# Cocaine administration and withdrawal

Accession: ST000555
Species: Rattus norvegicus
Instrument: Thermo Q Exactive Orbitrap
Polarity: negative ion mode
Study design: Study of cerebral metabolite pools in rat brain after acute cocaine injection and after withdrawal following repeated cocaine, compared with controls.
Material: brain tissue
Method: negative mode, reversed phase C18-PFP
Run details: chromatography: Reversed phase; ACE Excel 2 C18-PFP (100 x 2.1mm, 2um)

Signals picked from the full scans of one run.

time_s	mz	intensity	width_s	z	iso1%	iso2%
87	398.0	7.3e3	3	-	-	-
87	228.2	6.3e3	3	-	-	-
88	146.1	1.7e4	2	1	12	21
88	88.1	1.2e4	2	-	-	-
88	530.0	1.2e4	2	1	45	-
88	528.3	6.7e3	3	-	-	-
88	316.1	6.2e3	2	-	-	-
88	380.2	1.7e4	2	-	-	-
88	116.1	1.1e4	3	-	-	-
88	622.2	9.9e3	2	1	45	-
88	302.1	6.8e3	2	-	-	-
88	376.2	5.6e3	3	-	-	-
88	476.1	3.0e4	2	1	34	11
88	125.1	7.8e3	2	1	16	-
88	346.1	7.2e3	5	-	-	-
88	231.0	5.7e3	2	-	-	-
89	454.1	2.8e4	2	1	26	8
89	160.0	2.6e4	2	-	-	-
89	290.1	7.4e3	2	-	-	-
89	552.1	6.9e3	2	-	-	-
89	331.2	6.7e3	2	-	-	-
89	317.2	6.4e3	2	-	-	-
89	283.2	5.4e3	5	-	-	-
89	400.1	1.1e4	3	1	19	15
89	201.2	5.4e3	2	-	-	-
90	236.1	2.2e4	2	1	19	-
90	224.0	1.2e4	2	-	-	-
90	453.2	1.1e4	2	-	-	-
90	272.2	1.1e4	2	-	-	-
90	389.1	9.6e3	2	-	-	-
90	484.0	8.4e3	2	-	-	-
90	118.0	6.1e3	2	-	-	-
90	243.2	3.6e4	2	1	26	-
90	440.2	1.2e4	2	1	29	-
90	686.8	1.0e4	1	-	-	-
91	221.1	2.3e4	2	-	-	-
91	541.0	1.1e4	2	1	33	-
91	256.2	8.7e3	2	-	-	-
91	438.2	7.1e3	2	-	-	-
91	167.0	3.2e4	2	1	14	-
91	324.1	3.1e4	2	1	21	-
91	289.1	1.1e4	2	-	-	-
92	530.9	8.8e3	3	1	48	25
92	475.2	7.7e3	3	-	-	-
92	688.3	7.4e3	3	1	52	-
92	301.1	5.7e3	2	-	-	-
92	622.0	2.7e4	2	1	34	14
92	350.1	2.1e4	4	1	23	-
92	302.2	8.6e3	2	-	-	-
93	274.1	2.3e4	2	-	-	-
93	259.2	2.0e4	2	1	9	-
93	206.1	1.7e4	2	1	24	-
93	476.2	1.4e4	2	-	-	-
93	679.9	1.3e4	2	1	57	-
93	612.1	1.1e4	2	1	17	-
93	257.2	2.7e4	2	1	23	-
93	294.1	1.6e4	4	1	19	-
93	503.1	1.4e4	2	-	-	-
93	700.1	1.2e4	4	-	-	-
93	305.2	8.7e3	2	1	19	-
93	627.1	7.5e3	2	1	57	-
93	629.1	7.2e3	3	1	42	-
93	665.1	6.9e3	2	-	-	-
93	228.1	6.9e3	2	-	-	-
93	908.8	5.9e3	3	-	-	-
93	755.9	5.8e3	3	1	49	-
94	567.1	1.8e4	2	1	27	22
94	736.0	1.6e4	2	1	29	-
94	444.2	1.5e4	2	-	-	-
94	712.1	7.4e3	3	1	61	-
94	971.7	5.5e3	6	-	-	-
94	802.1	3.1e4	2	-	-	-
94	330.0	2.2e4	2	-	-	-
94	544.0	1.2e4	2	-	-	-
94	632.9	7.5e3	2	1	48	-
95	420.2	2.9e4	2	1	23	-
95	208.1	1.6e4	2	1	20	-
95	687.8	7.2e3	2	-	-	-
95	865.8	6.9e3	2	1	53	-
95	229.1	1.8e4	2	-	-	-
95	859.1	9.5e3	3	1	37	13
95	550.9	8.8e3	2	1	46	-
95	264.1	8.0e3	2	-	-	-
95	527.2	6.4e3	2	-	-	-
96	761.0	2.0e4	2	1	50	-
96	372.2	1.8e4	2	1	19	-
96	664.0	1.8e4	2	1	39	-
96	591.2	1.5e4	2	1	51	20
96	393.1	1.5e4	2	-	-	-
96	378.1	1.1e4	2	-	-	-
96	753.1	7.0e3	2	1	53	-
96	478.0	6.7e3	2	1	30	-
96	409.2	6.5e3	3	1	24	-
96	369.2	2.4e4	2	1	26	-
96	945.9	9.8e3	2	-	-	-
97	694.9	3.3e4	2	1	40	-
97	663.0	9.4e3	3	-	-	-
97	243.1	9.0e3	2	-	-	-
97	126.1	8.3e3	2	-	-	-
97	934.9	7.0e3	2	-	-	-
97	287.2	6.4e3	2	-	-	-
97	977.7	3.0e4	1	1	43	25
97	259.1	2.9e4	2	1	19	-
97	896.0	1.7e4	2	1	50	13
97	768.9	1.6e4	1	1	33	-
97	825.0	1.5e4	2	1	42	-
97	881.7	1.0e4	2	1	59	-
97	150.0	8.1e3	3	-	-	-
97	288.2	6.0e3	4	-	-	-
98	316.1	2.3e4	2	-	-	-
98	330.1	1.6e4	2	1	23	-
98	948.9	6.8e3	3	-	-	-
98	315.2	6.4e3	2	-	-	-
98	587.2	5.5e3	3	1	59	-
98	383.1	1.6e4	2	-	-	-
98	452.2	1.2e4	13	1	48	-
98	435.1	1.1e4	4	-	-	-
98	393.1	1.0e4	3	-	-	-
98	341.1	1.0e4	2	1	32	-
98	447.2	8.1e3	2	-	-	-
98	134.1	7.9e3	2	-	-	-
98	301.1	6.3e3	2	-	-	-
98	448.2	5.8e3	5	-	-	-
98	187.2	5.4e3	2	-	-	-
99	251.2	1.7e4	2	-	-	-
99	217.1	1.1e4	2	-	-	-
99	434.2	9.9e3	11	-	-	-
99	590.0	1.8e4	3	-	-	-
99	677.3	1.1e4	1	1	67	-
99	454.2	9.7e3	2	-	-	-
99	419.2	9.2e3	2	-	-	-
99	325.2	8.4e3	1	-	-	-
99	162.0	6.9e3	2	-	-	-
99	445.3	6.0e3	2	-	-	-
99	245.1	6.0e3	2	-	-	-
100	158.1	1.9e4	2	1	15	-
100	436.3	9.8e3	2	-	-	-
100	542.3	9.2e3	2	1	44	-
100	333.2	6.6e3	2	-	-	-
100	619.0	2.8e4	2	1	28	16
100	137.0	1.5e4	4	-	-	-
100	442.1	1.1e4	2	1	29	-
100	358.1	7.5e3	3	-	-	-
100	689.1	7.3e3	3	1	42	-
100	317.1	6.0e3	2	-	-	-
101	484.9	3.2e4	2	1	31	-
101	164.0	2.7e4	2	-	-	-
101	548.9	1.4e4	2	1	45	-
101	437.3	9.5e3	2	1	39	-
101	244.2	8.3e3	3	-	-	-
101	300.2	6.4e3	3	-	-	-
101	192.1	3.6e4	2	1	21	-
101	157.0	2.5e4	2	-	-	-
101	933.3	2.2e4	2	1	46	18
101	544.1	1.8e4	2	-	-	-
101	421.0	7.5e3	3	-	-	-
101	262.2	5.8e3	2	-	-	-
101	475.2	1.3e4	2	1	24	27
101	175.1	1.1e4	3	-	-	-
101	269.1	1.1e4	2	-	-	-
101	174.1	6.8e3	3	-	-	-
101	666.2	5.9e3	4	1	44	-
102	250.1	2.7e4	2	-	-	-
102	635.3	1.1e4	3	1	45	-
102	129.1	7.8e3	3	-	-	-
102	350.3	7.4e3	3	-	-	-
102	461.0	7.2e3	2	1	31	-
102	266.2	6.5e3	3	-	-	-
102	227.1	3.2e4	2	1	13	18
102	259.1	2.5e4	2	-	-	-
102	400.2	2.3e4	3	-	-	-
102	564.9	7.9e3	2	-	-	-
102	574.1	6.4e3	2	-	-	-
103	684.0	2.6e4	1	1	25	11
103	160.1	1.7e4	2	-	-	-
103	542.0	9.6e3	2	-	-	-
103	740.0	9.4e3	2	1	33	-
103	761.2	9.1e3	2	1	46	-
103	412.1	7.8e3	3	-	-	-
103	467.1	8.4e3	3	-	-	-
104	238.1	3.7e4	2	1	23	-
104	257.1	2.7e4	2	-	-	-
104	256.2	2.3e4	4	-	-	-
104	495.9	8.4e3	2	-	-	-
104	194.1	8.2e3	2	-	-	-
104	263.1	6.5e3	2	-	-	-
104	739.2	6.2e3	4	-	-	-
104	258.2	3.4e4	2	-	-	-
104	125.0	1.4e4	2	-	-	-
104	281.2	1.0e4	3	-	-	-
104	454.2	8.7e3	3	1	40	-
104	388.1	7.2e3	2	1	35	-
104	190.0	6.8e3	2	-	-	-
104	516.0	5.4e3	3	-	-	-
105	400.1	2.3e4	2	1	31	10
105	410.1	1.4e4	1	1	25	-
105	251.2	5.5e3	2	-	-	-
106	383.2	2.7e4	2	1	24	9
106	362.2	1.2e4	2	1	25	-
106	469.2	9.6e3	2	1	37	-
106	468.1	7.4e3	2	-	-	-
106	686.5	6.2e3	6	-	-	-
106	131.1	2.3e4	2	-	-	-
106	562.2	1.9e4	2	1	22	-
106	695.8	9.4e3	2	1	61	-
106	559.0	9.1e3	2	1	43	-
106	514.0	7.7e3	2	-	-	-
106	782.3	7.7e3	4	-	-	-
107	267.1	3.5e4	2	1	12	-
107	313.1	3.7e4	2	-	-	-
107	541.9	1.9e4	2	1	46	-
107	544.0	1.1e4	2	-	-	-
107	531.2	5.6e3	3	-	-	-
108	545.0	2.0e4	2	1	40	13
108	111.1	1.1e4	3	-	-	-
108	510.1	7.3e3	3	-	-	-
108	550.0	7.3e3	3	-	-	-
108	215.1	6.3e3	2	-	-	-
109	662.0	2.5e4	3	1	36	-
109	458.2	1.3e4	2	-	-	-
109	977.0	1.2e4	3	1	47	25
109	684.2	1.2e4	2	1	36	-
109	467.0	8.8e3	3	-	-	-
109	661.2	8.0e3	4	-	-	-
109	551.1	7.3e3	3	-	-	-
109	200.1	7.1e3	2	-	-	-
109	751.0	6.1e3	2	1	69	-
109	335.2	5.5e3	4	-	-	-
109	900.0	3.4e4	2	1	75	-
109	130.1	2.9e4	3	-	-	-
109	661.8	2.4e4	3	1	37	-
109	390.1	1.9e4	3	1	23	16
109	190.1	1.6e4	2	-	-	-
109	593.3	1.3e4	3	1	40	-
109	623.2	8.4e3	2	-	-	-
109	705.1	8.3e3	3	-	-	-
109	916.2	8.2e3	2	1	61	-
109	600.2	7.7e3	2	1	42	-
109	378.2	5.4e3	3	-	-	-
109	609.3	3.0e4	2	1	23	12
109	395.2	1.9e4	2	1	20	-
109	924.2	8.8e3	1	-	-	-
109	922.2	8.8e3	3	1	40	-
109	522.2	5.9e3	2	1	34	-
110	712.2	1.2e4	2	1	36	-
110	419.2	1.6e4	2	1	32	-
111	652.8	1.3e4	1	1	37	28
111	444.2	1.0e4	2	1	35	-
111	187.1	9.6e3	2	-	-	-
111	153.1	8.5e3	3	-	-	-
111	276.2	6.6e3	2	-	-	-
111	443.2	1.4e4	2	-	-	-
111	341.1	1.4e4	2	1	23	14
111	759.2	8.9e3	2	-	-	-
112	436.2	3.5e4	2	1	21	-
112	454.2	2.0e4	4	1	25	-
112	270.1	1.2e4	2	-	-	-
112	417.2	7.5e3	2	-	-	-
113	352.1	1.5e4	2	-	-	-
113	272.1	1.1e4	2	-	-	-
113	257.1	5.7e3	2	-	-	-
113	542.0	1.1e4	2	1	45	-
113	381.2	6.9e3	2	-	-	-
113	544.0	5.9e3	3	-	-	-
114	356.0	1.8e4	1	-	-	-
114	287.1	5.6e3	5	-	-	-
114	499.2	8.0e3	2	-	-	-
114	241.1	7.9e3	3	-	-	-
114	379.2	5.6e3	4	-	-	-
115	526.3	1.2e4	2	1	34	29
115	331.2	1.1e4	2	-	-	-
115	332.2	9.2e3	2	-	-	-
115	239.1	7.0e3	2	-	-	-
115	551.3	1.6e4	2	1	31	-
115	315.2	9.0e3	2	-	-	-
115	580.2	5.5e3	7	-	-	-
115	218.1	3.4e4	2	-	-	-
115	215.1	2.4e4	2	-	-	-
115	231.2	1.5e4	3	-	-	-
115	596.3	1.4e4	2	1	34	-
115	521.3	1.3e4	2	1	52	-
115	219.4	1.2e4	1	-	-	-
115	541.5	1.2e4	2	1	37	-
115	617.3	1.0e4	3	-	-	-
115	618.3	6.6e3	2	-	-	-
115	506.2	6.6e3	2	1	45	-
115	560.3	6.4e3	3	-	-	-
115	468.1	6.3e3	2	-	-	-
115	792.0	6.2e3	4	1	66	-
116	245.2	3.3e4	2	1	19	-
116	715.4	2.2e4	2	1	58	-
116	540.4	1.7e4	2	-	-	-
116	187.1	1.6e4	2	-	-	-
116	345.1	1.4e4	2	-	-	-
116	154.1	1.3e4	2	-	-	-
116	344.2	1.2e4	3	-	-	-
116	413.2	1.1e4	2	1	43	-
116	240.1	1.1e4	2	-	-	-
116	385.2	1.1e4	3	-	-	-
116	367.2	1.0e4	3	-	-	-
116	364.1	9.0e3	2	-	-	-
116	523.2	6.9e3	3	-	-	-
116	744.0	6.8e3	2	-	-	-
116	476.1	6.6e3	3	-	-	-
116	234.2	6.3e3	3	-	-	-
116	415.3	6.1e3	3	-	-	-
116	457.0	6.0e3	3	-	-	-
116	481.2	5.7e3	4	-	-	-
116	277.1	5.4e3	5	-	-	-
116	210.1	1.1e4	2	-	-	-
116	714.8	1.0e4	3	-	-	-
116	298.2	9.8e3	3	-	-	-
116	377.1	8.0e3	2	1	34	-
116	572.3	7.8e3	3	-	-	-
116	383.3	7.3e3	3	-	-	-
116	918.1	6.2e3	3	-	-	-
116	362.2	5.8e3	1	-	-	-
116	735.7	5.4e3	3	-	-	-
117	563.2	1.4e4	2	1	56	-
117	524.3	1.0e4	3	-	-	-
117	314.2	9.4e3	4	-	-	-
117	375.2	8.3e3	2	1	37	-
117	259.1	8.0e3	3	-	-	-
117	372.1	7.3e3	4	-	-	-
117	251.1	5.7e3	4	-	-	-
117	162.1	5.6e3	2	-	-	-
117	293.1	2.4e4	2	1	23	-
117	556.1	1.0e4	3	1	40	-
117	692.2	8.9e3	2	-	-	-
117	691.2	8.7e3	3	-	-	-
117	326.1	8.6e3	2	-	-	-
117	192.1	7.8e3	3	-	-	-
117	803.3	7.2e3	3	-	-	-
117	532.3	7.0e3	3	-	-	-
117	605.2	6.9e3	4	-	-	-
117	337.1	6.6e3	3	-	-	-
117	473.2	6.3e3	4	-	-	-
117	97.0	6.1e3	4	-	-	-
117	371.2	5.8e3	4	-	-	-
117	167.1	5.5e3	4	-	-	-
118	516.2	3.4e4	2	1	46	-
118	147.0	3.0e4	2	-	-	-
118	536.1	2.0e4	2	1	38	23
118	351.2	1.9e4	2	1	33	-
118	322.1	1.8e4	2	1	16	-
118	418.1	1.7e4	2	1	35	-
118	328.2	1.5e4	2	-	-	-
118	518.3	1.4e4	2	1	35	-
118	308.2	1.3e4	3	1	26	-
118	417.2	1.2e4	2	-	-	-
118	335.1	1.1e4	2	1	36	-
118	703.2	9.1e3	3	-	-	-
118	862.5	8.9e3	4	-	-	-
118	486.3	8.6e3	5	-	-	-
118	263.2	8.3e3	2	-	-	-
118	272.2	7.9e3	3	-	-	-
118	704.2	6.9e3	2	-	-	-
118	449.2	6.7e3	2	-	-	-
118	868.3	6.4e3	5	-	-	-
118	406.3	6.3e3	3	-	-	-
118	669.4	6.3e3	4	-	-	-
118	261.2	6.0e3	3	-	-	-
118	408.1	5.7e3	2	-	-	-
118	721.4	5.7e3	3	1	69	-
118	459.2	2.2e4	3	1	18	-
118	205.0	1.8e4	2	1	13	-
118	675.3	1.6e4	4	1	55	-
118	862.1	1.4e4	4	-	-	-
118	279.1	1.2e4	2	1	22	-
118	201.1	9.5e3	2	-	-	-
118	349.2	9.3e3	4	-	-	-
118	264.1	8.5e3	2	-	-	-
118	389.2	8.4e3	3	-	-	-
118	301.2	7.5e3	4	-	-	-
118	299.2	5.9e3	5	-	-	-
118	350.3	5.8e3	2	-	-	-
118	358.2	3.3e4	2	1	19	-
118	388.2	9.2e3	2	-	-	-
118	387.1	6.2e3	4	-	-	-
119	222.0	3.7e4	2	1	16	-
119	178.1	1.4e4	2	-	-	-
119	431.1	8.5e3	3	-	-	-
119	285.1	7.1e3	5	-	-	-
119	266.0	3.5e4	2	-	-	-
119	134.0	2.6e4	1	-	-	-
119	430.2	9.0e3	2	-	-	-
119	489.2	9.0e3	2	-	-	-
119	278.2	7.8e3	2	-	-	-
119	453.2	7.1e3	2	-	-	-
119	533.0	6.4e3	1	-	-	-
120	488.2	9.4e3	1	-	-	-
120	300.2	9.3e3	2	-	-	-
120	283.1	1.1e4	2	-	-	-
120	728.2	7.4e3	3	-	-	-
121	680.3	1.2e4	3	-	-	-
121	477.2	7.6e3	3	-	-	-
121	194.1	2.3e4	2	1	15	-
121	725.0	1.2e4	2	1	24	-
121	267.2	1.1e4	4	-	-	-
121	368.2	7.9e3	2	-	-	-
